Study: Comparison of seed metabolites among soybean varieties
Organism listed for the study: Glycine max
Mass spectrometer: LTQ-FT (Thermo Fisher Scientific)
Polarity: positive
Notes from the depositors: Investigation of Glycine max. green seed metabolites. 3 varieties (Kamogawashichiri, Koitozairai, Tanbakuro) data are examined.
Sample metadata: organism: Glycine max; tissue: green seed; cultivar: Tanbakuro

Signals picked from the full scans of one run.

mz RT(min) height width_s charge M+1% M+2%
888.218 18.72 1.8e3 9 - - -
402.179 18.72 1.6e3 23 - - -
888.325 18.72 1.6e3 9 - - -
236.185 18.72 1.4e3 29 - - -
1101.825 18.72 8.8e2 16 - - -
492.208 18.76 5.5e3 9 - - -
1494.523 18.76 1.8e3 37 - - -
811.375 18.80 9.1e2 17 - - -
266.232 18.84 2.0e3 52 - - -
540.946 18.84 1.5e3 15 - - -
376.019 18.88 1.6e3 44 - - -
551.353 18.88 1.4e3 23 - - -
609.267 18.92 1.6e3 158 - - -
810.390 18.92 1.3e3 33 - - -
538.155 18.96 3.7e3 10 - - -
1053.838 18.96 2.8e3 21 - - -
1054.129 18.96 2.3e3 18 - - -
1053.988 18.96 2.0e3 18 - - -
492.244 18.96 1.9e3 15 - - -
1140.707 18.96 1.3e3 16 - - -
476.207 18.96 1.1e3 11 - - -
1102.642 18.96 1.0e3 55 - - -
1362.532 19.01 5.0e3 16 - - -
1362.143 19.01 1.5e3 18 - - -
1361.806 19.01 1.4e3 18 - - -
1361.974 19.05 1.5e3 21 - - -
324.207 19.05 1.2e3 24 - - -
609.242 19.05 1.2e3 75 - - -
1102.838 19.05 9.2e2 24 - - -
537.124 19.09 3.5e3 11 - - -
1248.491 19.09 1.2e3 18 - - -
405.176 19.14 4.1e3 16 - - -
235.173 19.14 1.5e3 44 - - -
810.348 19.14 1.4e3 52 - - -
810.896 19.14 1.4e3 21 - - -
378.051 19.14 8.6e2 21 - - -
1139.565 19.14 7.2e2 24 - - -
456.213 19.18 2.1e3 21 - - -
1141.661 19.18 1.9e3 86 - - -
811.444 19.18 1.3e3 112 - - -
